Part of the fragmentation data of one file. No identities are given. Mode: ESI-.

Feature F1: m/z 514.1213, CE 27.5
m/z 59.0127 (I=3); m/z 61.9872 (I=8); m/z 71.0127 (I=4); m/z 123.0080 (I=12); m/z 125.0237 (I=16); m/z 139.0030 (I=4); m/z 151.0030 (I=10); m/z 168.0060 (I=4); m/z 169.0138 (I=20); m/z 211.0245 (I=3); m/z 271.0466 (I=5); m/z 451.1255 (I=100); m/z 452.1286 (I=15)

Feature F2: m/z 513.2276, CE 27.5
m/z 59.0126 (I=100); m/z 61.9872 (I=44); m/z 71.0127 (I=74); m/z 72.9921 (I=7); m/z 73.0284 (I=18); m/z 85.0283 (I=19); m/z 89.0234 (I=69); m/z 99.0078 (I=19); m/z 101.0235 (I=56); m/z 113.0236 (I=26); m/z 119.0343 (I=11); m/z 125.0236 (I=7); m/z 131.0344 (I=18); m/z 149.0449 (I=56); m/z 161.0450 (I=13); m/z 191.0558 (I=11); m/z 381.2292 (I=11); m/z 513.2213 (I=25)

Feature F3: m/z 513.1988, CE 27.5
m/z 59.0126 (I=5); m/z 109.0286 (I=12); m/z 123.0080 (I=19); m/z 123.0444 (I=8); m/z 125.0237 (I=39); m/z 137.0238 (I=11); m/z 139.0031 (I=6); m/z 151.0032 (I=13); m/z 151.0395 (I=6); m/z 167.0345 (I=16); m/z 169.0138 (I=27); m/z 203.0713 (I=7); m/z 226.0483 (I=11); m/z 241.0720 (I=13); m/z 245.0821 (I=9); m/z 271.0631 (I=6); m/z 289.0724 (I=47); m/z 513.1993 (I=100)

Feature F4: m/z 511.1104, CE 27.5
m/z 59.0127 (I=11); m/z 71.0127 (I=7); m/z 89.0235 (I=6); m/z 101.0235 (I=5); m/z 125.0237 (I=7); m/z 143.1071 (I=7); m/z 169.0141 (I=8); m/z 230.9936 (I=5); m/z 274.9846 (I=19); m/z 275.0206 (I=8); m/z 290.0080 (I=6); m/z 318.0027 (I=10); m/z 333.0259 (I=42); m/z 349.0567 (I=6); m/z 479.0845 (I=7); m/z 481.0570 (I=23); m/z 496.0872 (I=26); m/z 511.1115 (I=100)

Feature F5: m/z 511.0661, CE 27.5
m/z 59.0127 (I=5); m/z 61.9872 (I=17); m/z 125.0236 (I=5); m/z 169.0138 (I=4); m/z 269.9806 (I=5); m/z 285.0050 (I=9); m/z 297.9760 (I=24); m/z 312.9998 (I=48); m/z 314.0038 (I=5); m/z 328.0231 (I=52); m/z 329.0278 (I=7); m/z 343.0466 (I=100); m/z 344.0496 (I=10)

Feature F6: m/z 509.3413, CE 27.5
m/z 59.0127 (I=100); m/z 69.9699 (I=53); m/z 281.2496 (I=12); m/z 341.9115 (I=14); m/z 473.3667 (I=62); m/z 509.3395 (I=85)

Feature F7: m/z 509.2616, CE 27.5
m/z 59.0126 (I=100); m/z 71.0127 (I=39); m/z 73.0283 (I=28); m/z 85.0284 (I=14); m/z 87.0077 (I=9); m/z 87.0441 (I=26); m/z 89.0234 (I=33); m/z 101.0235 (I=56); m/z 103.0391 (I=20); m/z 113.0235 (I=7); m/z 119.0341 (I=13); m/z 131.0343 (I=12); m/z 143.0343 (I=13); m/z 145.0500 (I=7); m/z 163.0607 (I=85); m/z 205.0716 (I=26); m/z 265.0936 (I=8); m/z 449.2401 (I=29)

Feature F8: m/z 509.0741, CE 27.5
m/z 61.9872 (I=4); m/z 125.0238 (I=3); m/z 187.0037 (I=4); m/z 214.9988 (I=9); m/z 242.9939 (I=26); m/z 270.9891 (I=100); m/z 271.9930 (I=10); m/z 298.9840 (I=98); m/z 299.9912 (I=45); m/z 300.9969 (I=6); m/z 509.0737 (I=48)

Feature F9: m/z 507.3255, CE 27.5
m/z 59.0126 (I=17); m/z 90.0714 (I=5); m/z 283.2665 (I=7); m/z 413.3842 (I=6); m/z 507.3236 (I=100)

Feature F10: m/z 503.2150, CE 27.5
m/z 59.0126 (I=7); m/z 69.0334 (I=3); m/z 71.0127 (I=7); m/z 85.0284 (I=4); m/z 95.0128 (I=3); m/z 101.0234 (I=4); m/z 107.0128 (I=6); m/z 111.0079 (I=4); m/z 113.0236 (I=4); m/z 123.0080 (I=18); m/z 125.0237 (I=20); m/z 139.0031 (I=6); m/z 140.0110 (I=4); m/z 151.0031 (I=15); m/z 168.0057 (I=4); m/z 169.0137 (I=29); m/z 183.1022 (I=5); m/z 503.2193 (I=100)

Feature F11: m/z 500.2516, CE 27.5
m/z 59.0127 (I=5); m/z 61.9872 (I=100)

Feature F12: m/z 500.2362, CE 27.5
m/z 61.9872 (I=100)

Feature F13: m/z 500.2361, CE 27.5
m/z 59.0126 (I=5); m/z 61.9872 (I=100); m/z 71.0127 (I=4); m/z 125.0237 (I=3); m/z 169.0137 (I=4); m/z 206.9987 (I=4)

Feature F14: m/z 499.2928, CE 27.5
m/z 59.0127 (I=100); m/z 71.0127 (I=13); m/z 85.0285 (I=4); m/z 87.0078 (I=5); m/z 89.0234 (I=8); m/z 101.0235 (I=8); m/z 109.0650 (I=4); m/z 113.0236 (I=5); m/z 119.0342 (I=3); m/z 337.2391 (I=3); m/z 499.2940 (I=9)

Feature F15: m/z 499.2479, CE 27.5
m/z 59.0127 (I=100); m/z 61.9871 (I=95); m/z 71.0126 (I=34); m/z 73.0282 (I=11); m/z 83.0490 (I=18); m/z 85.0285 (I=11); m/z 89.0233 (I=15); m/z 101.0234 (I=27); m/z 113.0234 (I=15); m/z 119.0339 (I=15); m/z 125.0236 (I=35); m/z 127.0391 (I=39); m/z 139.0757 (I=27); m/z 169.0141 (I=26); m/z 211.0244 (I=24); m/z 271.0457 (I=43); m/z 455.3409 (I=10); m/z 499.2466 (I=38)

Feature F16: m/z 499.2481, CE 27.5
m/z 59.0126 (I=100); m/z 61.9872 (I=71); m/z 62.9856 (I=10); m/z 66.0743 (I=9); m/z 71.0129 (I=20); m/z 101.0233 (I=12); m/z 125.0239 (I=13); m/z 169.0148 (I=15); m/z 232.9985 (I=11); m/z 240.2172 (I=11)

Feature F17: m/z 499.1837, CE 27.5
m/z 59.0126 (I=5); m/z 61.9872 (I=5); m/z 107.0129 (I=3); m/z 123.0080 (I=4); m/z 125.0237 (I=24); m/z 140.0110 (I=3); m/z 168.0060 (I=12); m/z 169.0138 (I=34); m/z 211.0247 (I=59); m/z 271.0465 (I=100); m/z 272.0499 (I=5); m/z 331.0678 (I=17); m/z 499.1815 (I=22)

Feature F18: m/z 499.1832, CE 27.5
m/z 59.0126 (I=4); m/z 71.0127 (I=5); m/z 101.0235 (I=4); m/z 107.0130 (I=4); m/z 123.0080 (I=15); m/z 125.0237 (I=20); m/z 139.0032 (I=5); m/z 140.0112 (I=3); m/z 141.0188 (I=3); m/z 151.0031 (I=13); m/z 168.0059 (I=4); m/z 169.0139 (I=28); m/z 211.0248 (I=3); m/z 271.0463 (I=3); m/z 301.0359 (I=4); m/z 313.0578 (I=3); m/z 463.0895 (I=3); m/z 499.1833 (I=100)

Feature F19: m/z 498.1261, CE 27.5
m/z 61.9872 (I=100); m/z 125.0237 (I=4); m/z 167.0346 (I=5); m/z 271.0462 (I=4); m/z 273.0776 (I=8)

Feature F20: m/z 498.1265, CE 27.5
m/z 61.9872 (I=100); m/z 167.0345 (I=5); m/z 271.0462 (I=3); m/z 273.0774 (I=8)

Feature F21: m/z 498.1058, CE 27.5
m/z 61.9872 (I=100); m/z 125.0238 (I=9); m/z 169.0138 (I=7); m/z 189.0191 (I=5); m/z 217.0144 (I=4); m/z 341.0673 (I=10); m/z 435.1095 (I=13)

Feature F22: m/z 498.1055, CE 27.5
m/z 61.9872 (I=100)

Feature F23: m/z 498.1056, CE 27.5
m/z 61.9872 (I=100); m/z 125.0237 (I=3); m/z 271.0450 (I=4); m/z 289.0724 (I=5); m/z 435.1093 (I=3)

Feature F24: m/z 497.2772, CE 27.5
m/z 59.0127 (I=100); m/z 61.9872 (I=3); m/z 71.0127 (I=10); m/z 89.0234 (I=11); m/z 101.0235 (I=6); m/z 113.0236 (I=5); m/z 119.0343 (I=6); m/z 179.0557 (I=5); m/z 437.2545 (I=5); m/z 497.2775 (I=3)

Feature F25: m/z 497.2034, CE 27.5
m/z 59.0126 (I=5); m/z 71.0127 (I=7); m/z 85.0285 (I=4); m/z 101.0235 (I=4); m/z 107.0130 (I=5); m/z 111.0079 (I=2); m/z 123.0080 (I=13); m/z 125.0237 (I=25); m/z 139.0032 (I=4); m/z 140.0110 (I=4); m/z 141.0190 (I=2); m/z 151.0032 (I=10); m/z 168.0059 (I=5); m/z 169.0139 (I=38); m/z 177.0402 (I=6); m/z 313.0571 (I=3); m/z 371.0991 (I=7); m/z 497.2044 (I=100)

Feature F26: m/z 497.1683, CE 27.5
m/z 61.9872 (I=100); m/z 123.0081 (I=3); m/z 125.0237 (I=16); m/z 167.0347 (I=7); m/z 168.0059 (I=5); m/z 169.0140 (I=19); m/z 211.0249 (I=24); m/z 271.0465 (I=35); m/z 273.0775 (I=10); m/z 331.0681 (I=6); m/z 497.1669 (I=17)

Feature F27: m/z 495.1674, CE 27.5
m/z 57.0334 (I=13); m/z 109.0286 (I=17); m/z 123.0443 (I=9); m/z 125.0237 (I=96); m/z 137.0238 (I=52); m/z 145.0289 (I=22); m/z 149.0238 (I=11); m/z 159.0446 (I=11); m/z 161.0604 (I=10); m/z 179.1073 (I=14); m/z 185.0605 (I=8); m/z 203.0711 (I=17); m/z 223.0973 (I=9); m/z 245.0822 (I=13); m/z 253.0509 (I=18); m/z 271.0618 (I=62); m/z 289.0724 (I=100); m/z 290.0758 (I=10)

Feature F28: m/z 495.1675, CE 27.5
m/z 57.0334 (I=15); m/z 83.0128 (I=8); m/z 109.0286 (I=14); m/z 123.0444 (I=7); m/z 125.0237 (I=100); m/z 137.0238 (I=51); m/z 145.0289 (I=25); m/z 149.0239 (I=8); m/z 159.0446 (I=11); m/z 161.0603 (I=9); m/z 179.1073 (I=7); m/z 185.0607 (I=7); m/z 203.0713 (I=13); m/z 245.0822 (I=8); m/z 253.0510 (I=17); m/z 271.0618 (I=70); m/z 289.0724 (I=54); m/z 495.1660 (I=19)

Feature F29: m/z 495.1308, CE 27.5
m/z 59.0126 (I=100); m/z 61.9872 (I=8); m/z 65.0021 (I=9); m/z 71.0127 (I=9); m/z 101.0234 (I=8); m/z 107.0130 (I=12); m/z 125.0237 (I=7); m/z 135.0445 (I=29); m/z 151.0031 (I=34); m/z 164.0110 (I=8); m/z 196.0010 (I=11); m/z 199.0400 (I=20); m/z 257.0461 (I=10); m/z 273.1868 (I=37); m/z 285.0412 (I=86); m/z 286.0470 (I=18); m/z 435.2399 (I=36); m/z 495.1309 (I=21)

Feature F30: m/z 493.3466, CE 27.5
m/z 70.0859 (I=68); m/z 116.0184 (I=17); m/z 120.9889 (I=14); m/z 167.1328 (I=16); m/z 283.1336 (I=15); m/z 314.1974 (I=16); m/z 346.4109 (I=19); m/z 349.8527 (I=15); m/z 493.3452 (I=100)

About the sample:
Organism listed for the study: Vernicia fordii
Mass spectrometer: Q Exactive
Dataset: Reference metabolome of Vernicia fordii, several tissues, redundant spectra removed
